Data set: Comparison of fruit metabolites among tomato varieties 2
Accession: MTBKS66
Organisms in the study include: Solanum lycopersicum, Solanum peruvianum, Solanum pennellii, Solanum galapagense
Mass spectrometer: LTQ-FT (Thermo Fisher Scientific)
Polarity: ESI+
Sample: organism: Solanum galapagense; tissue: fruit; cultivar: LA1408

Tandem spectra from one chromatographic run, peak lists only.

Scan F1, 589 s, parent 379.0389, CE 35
x <- c(309.9098, 310.8955)
RelativeIntensity <- c(302, 999)

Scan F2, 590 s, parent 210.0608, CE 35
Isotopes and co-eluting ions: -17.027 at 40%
x <- c(175.0536, 192.9281)
RelativeIntensity <- c(52, 999)

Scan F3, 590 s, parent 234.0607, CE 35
x <- c(71.9741, 73.0806, 97.0601, 109.0588, 132.9166, 149.0630, 150.1574, 160.1246, 172.1218, 174.1898, 177.8992, 188.1331, 190.1237, 191.2206, 191.9260, 193.0309, 204.2621, 205.0940, 205.9554, 214.9599, 216.1593, 217.1057, 219.0044, 221.9995, 225.2501)
RelativeIntensity <- c(31, 39, 60, 20, 50, 115, 20, 69, 169, 62, 51, 148, 111, 33, 20, 192, 22, 38, 217, 46, 999, 217, 22, 77, 666)

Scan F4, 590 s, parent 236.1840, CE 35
x <- c(126.1292, 151.0491, 159.1055, 166.1972, 178.1046, 190.1484, 191.1131, 207.0905, 208.1149, 218.1131, 219.0142, 221.1635)
RelativeIntensity <- c(23, 56, 31, 999, 23, 43, 23, 23, 186, 115, 43, 66)

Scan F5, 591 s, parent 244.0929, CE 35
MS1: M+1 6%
x <- c(112.1019)
RelativeIntensity <- c(999)

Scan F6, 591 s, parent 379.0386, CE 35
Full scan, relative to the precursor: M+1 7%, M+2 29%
x <- c(309.9652, 310.9603)
RelativeIntensity <- c(324, 999)

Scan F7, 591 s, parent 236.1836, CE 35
x <- c(146.1785, 151.0748, 166.1928, 177.7840, 180.0282, 190.1783, 195.0081, 206.9917, 208.1264, 216.2750, 218.0809, 218.8881)
RelativeIntensity <- c(26, 155, 999, 53, 55, 84, 34, 36, 239, 21, 158, 31)

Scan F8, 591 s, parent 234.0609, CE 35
x <- c(72.0737, 73.0935, 144.0055, 149.1604, 155.9440, 160.1164, 162.1332, 171.9530, 186.0877, 187.9814, 190.0505, 192.9839, 198.1200, 205.8525, 216.2060, 217.0010, 218.9721)
RelativeIntensity <- c(27, 22, 27, 34, 34, 22, 34, 20, 22, 80, 23, 282, 97, 139, 999, 59, 53)

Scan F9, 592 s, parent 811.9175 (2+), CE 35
x <- c(456.2750, 666.1863, 666.9390, 672.3124, 680.3904, 681.0549, 722.7478, 723.5450, 728.1750, 728.9062, 736.8433, 737.6223, 780.6022, 788.9572, 789.7411, 794.0267, 802.5509, 995.5579, 1065.4679, 1066.4880, 1067.4746, 1164.7627, 1165.6959, 1166.5911, 1167.5103, 1221.5792, 1222.6001, 1223.6479, 1360.7594)
RelativeIntensity <- c(22, 62, 121, 31, 277, 387, 37, 96, 40, 32, 385, 999, 25, 221, 24, 92, 94, 34, 32, 46, 45, 81, 97, 173, 52, 41, 38, 62, 23)

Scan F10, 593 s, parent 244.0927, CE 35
x <- c(112.1134, 202.0323)
RelativeIntensity <- c(999, 23)

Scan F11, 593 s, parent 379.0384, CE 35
x <- c(309.9646, 310.9383)
RelativeIntensity <- c(321, 999)

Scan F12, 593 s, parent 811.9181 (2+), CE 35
x <- c(308.2468, 538.2900, 665.8227, 666.7300, 667.5096, 672.1163, 680.1890, 680.9123, 722.6788, 723.5176, 728.2914, 729.2043, 736.6707, 737.4564, 738.3992, 788.8673, 789.6129, 794.1385, 802.5107, 995.4907, 1065.4956, 1066.4510, 1067.5369, 1164.5411, 1165.4969, 1166.4663, 1167.4534, 1222.5858, 1223.5400, 1224.5327)
RelativeIntensity <- c(31, 21, 34, 145, 49, 33, 227, 435, 51, 127, 75, 24, 245, 999, 21, 235, 49, 91, 56, 29, 41, 57, 52, 48, 123, 137, 39, 43, 50, 20)

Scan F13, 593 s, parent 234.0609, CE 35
x <- c(128.1482, 166.0992, 169.0119, 188.1539, 190.1312, 192.9409, 197.9807, 206.0412, 210.9632, 216.1425, 217.2452, 225.1664)
RelativeIntensity <- c(107, 25, 23, 39, 33, 24, 60, 61, 26, 999, 23, 45)

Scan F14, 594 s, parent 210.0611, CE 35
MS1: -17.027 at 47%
x <- c(175.0719, 192.9094)
RelativeIntensity <- c(52, 999)

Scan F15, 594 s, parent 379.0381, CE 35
x <- c(310.0769, 310.9368)
RelativeIntensity <- c(414, 999)

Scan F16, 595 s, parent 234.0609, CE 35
x <- c(122.0268, 128.1290, 190.0993, 192.9738, 198.0234, 205.2380, 215.0740, 216.1480, 217.1077, 225.0552)
RelativeIntensity <- c(28, 196, 36, 55, 73, 20, 23, 999, 40, 69)

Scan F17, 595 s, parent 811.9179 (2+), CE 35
x <- c(308.2265, 539.2006, 666.0834, 666.9583, 680.1526, 680.9250, 682.1343, 683.2110, 723.1920, 724.0174, 728.0667, 728.9254, 736.6810, 737.3185, 737.9915, 788.9388, 793.6946, 794.4741, 802.5958, 994.4824, 995.4096, 996.3110, 1065.3040, 1066.4604, 1067.4323, 1164.4777, 1165.5040, 1166.5293, 1167.7104, 1221.5387, 1222.4932, 1223.5297, 1224.6425)
RelativeIntensity <- c(28, 24, 65, 142, 247, 608, 29, 22, 203, 39, 44, 39, 416, 999, 288, 318, 62, 72, 55, 20, 32, 38, 34, 67, 66, 55, 165, 195, 36, 27, 49, 96, 38)

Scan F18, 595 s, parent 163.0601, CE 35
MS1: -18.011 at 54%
x <- c(91.0989, 97.0486, 101.0647, 102.9489, 107.1484, 115.0447, 117.1328, 121.0102, 122.0072, 127.1089, 132.1744, 135.1124, 142.1120, 145.0698, 146.1599, 147.1384)
RelativeIntensity <- c(61, 20, 79, 42, 999, 120, 306, 175, 40, 31, 37, 339, 64, 790, 44, 48)

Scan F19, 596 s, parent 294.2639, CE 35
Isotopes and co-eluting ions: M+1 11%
x <- c(172.8778, 231.2271, 249.0891, 276.1180, 277.1668)
RelativeIntensity <- c(31, 30, 999, 79, 57)

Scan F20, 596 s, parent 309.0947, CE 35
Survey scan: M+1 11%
x <- c(144.0893, 145.1706, 162.0205, 163.0229, 179.0338, 180.0486, 233.0527, 234.1470, 273.0791, 291.1612, 292.2935)
RelativeIntensity <- c(33, 30, 253, 250, 846, 999, 61, 265, 23, 115, 30)

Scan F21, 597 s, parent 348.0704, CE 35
x <- c(119.1266, 136.0538)
RelativeIntensity <- c(44, 999)

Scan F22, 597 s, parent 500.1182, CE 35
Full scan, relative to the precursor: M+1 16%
x <- c(184.2257, 241.9494, 250.9622, 257.1980, 306.8564, 308.1999, 316.9573, 326.2108, 332.4051, 337.3501, 338.1133, 341.3029, 349.1298, 351.1599, 353.0059, 367.0097, 371.2108, 375.2117, 407.2421, 413.1449, 415.9444, 419.1297, 428.1898, 464.3334, 465.3708, 482.1157, 482.7848)
RelativeIntensity <- c(77, 51, 46, 54, 25, 368, 136, 28, 45, 48, 160, 26, 51, 41, 178, 52, 93, 54, 52, 25, 26, 116, 30, 172, 83, 999, 225)

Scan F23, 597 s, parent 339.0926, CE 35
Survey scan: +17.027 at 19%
x <- c(109.0764, 141.0937, 153.1243, 156.1197, 157.1230, 158.0104, 160.0923, 175.1096, 177.2088, 178.9420, 192.0008, 195.2122, 200.0695, 202.9488, 206.1207, 209.1629, 210.1514, 212.1722, 216.2003, 218.0648, 219.1351, 221.2510, 243.1351, 248.9975, 265.0976, 279.1795, 281.3198, 291.9677, 293.0864, 303.2732, 309.8747, 310.6974, 321.1099, 322.2134, 330.2435, 331.1439)
RelativeIntensity <- c(75, 59, 30, 41, 28, 47, 599, 36, 385, 37, 37, 36, 44, 47, 83, 79, 137, 29, 35, 46, 33, 43, 69, 29, 46, 96, 35, 79, 239, 477, 80, 33, 999, 950, 101, 35)

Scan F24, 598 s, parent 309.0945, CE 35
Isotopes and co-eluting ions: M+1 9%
x <- c(144.0880, 144.9927, 162.0810, 163.1599, 179.0586, 180.0393, 233.1111, 234.0580, 291.1258, 292.1525)
RelativeIntensity <- c(29, 29, 271, 260, 857, 999, 66, 242, 94, 33)

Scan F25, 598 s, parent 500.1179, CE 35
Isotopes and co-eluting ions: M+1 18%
x <- c(177.2309, 179.0868, 186.1298, 191.8501, 232.2816, 241.9951, 298.3522, 308.1943, 310.0723, 315.2865, 338.1797, 351.7136, 352.9678, 367.6522, 371.1658, 378.2777, 392.1585, 404.1776, 409.7581, 422.7867, 455.4734, 464.0296, 465.1984, 472.0768, 482.0155)
RelativeIntensity <- c(51, 123, 21, 21, 39, 35, 25, 261, 39, 40, 38, 56, 90, 158, 241, 64, 40, 120, 37, 34, 66, 95, 54, 45, 999)

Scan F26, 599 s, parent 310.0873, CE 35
x <- c(146.0720, 162.1366, 163.0818, 164.0185, 179.0298, 180.1052, 181.0213, 235.1266, 246.0524, 247.0765, 267.9531, 282.0370, 292.0582, 293.1304)
RelativeIntensity <- c(30, 49, 26, 254, 149, 99, 999, 166, 36, 21, 25, 70, 60, 22)

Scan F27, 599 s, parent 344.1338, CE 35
x <- c(164.9506, 182.2127, 224.0044, 269.1965, 276.1271, 308.1841, 326.1215)
RelativeIntensity <- c(178, 999, 42, 65, 130, 42, 360)

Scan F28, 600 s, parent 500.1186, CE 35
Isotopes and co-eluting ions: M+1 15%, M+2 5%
x <- c(218.1604, 225.2831, 229.2075, 275.0672, 286.2016, 297.3057, 298.2680, 308.3856, 333.3244, 362.2806, 371.2744, 413.1540, 482.1430)
RelativeIntensity <- c(277, 104, 285, 205, 546, 121, 999, 100, 146, 205, 397, 504, 944)

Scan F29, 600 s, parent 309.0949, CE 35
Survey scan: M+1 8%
x <- c(144.0579, 145.0659, 162.0376, 163.0469, 179.0034, 180.0087, 213.2127, 233.0443, 234.0567, 273.0674, 281.0266, 291.0634, 292.1124)
RelativeIntensity <- c(31, 21, 261, 256, 858, 999, 20, 68, 259, 26, 28, 118, 37)

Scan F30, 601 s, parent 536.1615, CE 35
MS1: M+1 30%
x <- c(165.0102, 182.2003, 281.0047, 326.2595, 344.0518, 407.0234, 434.0724, 467.8239, 489.3662, 490.8804, 515.3054, 516.7028, 518.0646, 519.2309)
RelativeIntensity <- c(41, 500, 34, 21, 999, 26, 20, 45, 34, 24, 30, 27, 32, 37)

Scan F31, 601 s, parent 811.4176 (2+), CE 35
x <- c(308.1302, 438.8395, 666.2227, 666.9619, 671.7062, 680.1928, 681.0419, 722.7628, 723.4968, 728.1342, 736.7494, 737.4912, 788.6229, 789.4993, 793.5792, 794.3317, 802.1005, 994.4092, 995.4289, 1065.4517, 1066.5283, 1164.5044, 1165.5106, 1166.4128, 1221.5325, 1222.4265, 1223.5140)
RelativeIntensity <- c(27, 20, 103, 52, 25, 538, 163, 112, 44, 40, 999, 383, 193, 24, 72, 46, 38, 21, 41, 42, 77, 65, 194, 51, 37, 76, 39)

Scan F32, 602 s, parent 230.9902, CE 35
x <- c(120.9968, 127.1433, 131.1479, 141.1346, 143.1608, 145.1424, 146.9962, 166.9708, 170.1281, 171.0628, 175.1979, 185.0592, 186.2035, 188.0480, 188.8719, 196.2316, 212.1339, 213.0053, 215.2530, 217.1016)
RelativeIntensity <- c(86, 50, 68, 119, 33, 114, 57, 103, 119, 103, 298, 481, 194, 61, 106, 335, 159, 999, 157, 95)

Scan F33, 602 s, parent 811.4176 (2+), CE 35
x <- c(666.3757, 671.5988, 680.3849, 681.5106, 723.0522, 727.9473, 736.2919, 736.9956, 737.9921, 788.3139, 788.9191, 793.3944, 794.0288, 802.4545, 995.3879, 1065.3557, 1066.4020, 1067.4935, 1164.4861, 1165.4479, 1166.5872, 1221.4282, 1222.5457, 1223.5444)
RelativeIntensity <- c(139, 28, 580, 24, 139, 63, 127, 999, 49, 146, 61, 39, 75, 31, 40, 29, 72, 21, 69, 174, 65, 26, 89, 27)

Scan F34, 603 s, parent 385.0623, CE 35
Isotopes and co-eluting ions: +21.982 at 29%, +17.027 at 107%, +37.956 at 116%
x <- c(129.0273, 139.1114, 147.1134, 157.1580, 175.0031, 193.0295, 204.2046, 323.1095, 331.3195, 366.4405, 367.1809)
RelativeIntensity <- c(152, 148, 101, 86, 474, 999, 31, 27, 21, 35, 67)

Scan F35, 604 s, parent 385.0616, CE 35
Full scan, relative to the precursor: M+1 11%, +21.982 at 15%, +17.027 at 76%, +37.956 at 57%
x <- c(129.0092, 139.1021, 147.1729, 156.9539, 174.9371, 192.9944, 204.1049, 367.0811)
RelativeIntensity <- c(203, 51, 73, 67, 441, 999, 22, 56)

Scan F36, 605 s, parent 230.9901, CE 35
x <- c(145.0904, 148.1257, 148.9566, 166.9083, 175.2158, 184.2072, 185.1437, 186.1728, 186.9649, 188.1578, 212.1882, 213.1199, 216.9358)
RelativeIntensity <- c(93, 147, 366, 129, 78, 71, 836, 261, 96, 122, 85, 999, 117)

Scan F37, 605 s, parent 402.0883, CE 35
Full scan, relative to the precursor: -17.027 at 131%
x <- c(203.1044, 238.2324, 240.2200, 252.2989, 269.0569, 314.1191, 316.2582, 326.3450, 340.6938, 383.3044, 385.2581)
RelativeIntensity <- c(437, 508, 293, 258, 223, 270, 545, 450, 999, 283, 617)

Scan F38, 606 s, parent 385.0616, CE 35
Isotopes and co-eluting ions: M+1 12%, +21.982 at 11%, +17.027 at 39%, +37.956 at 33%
x <- c(129.0715, 139.0661, 147.1121, 156.9844, 175.0489, 192.9908)
RelativeIntensity <- c(175, 107, 102, 68, 473, 999)

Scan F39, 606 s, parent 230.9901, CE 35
x <- c(107.0542, 111.0044, 143.1906, 161.0917, 170.0024, 170.9536, 173.1406, 184.2122, 188.7897, 199.0311, 212.2442, 213.1650)
RelativeIntensity <- c(132, 114, 58, 76, 44, 272, 108, 26, 110, 131, 115, 999)

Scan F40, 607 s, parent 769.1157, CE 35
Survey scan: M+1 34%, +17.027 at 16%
x <- c(638.3951, 681.0421, 685.8704)
RelativeIntensity <- c(175, 211, 999)
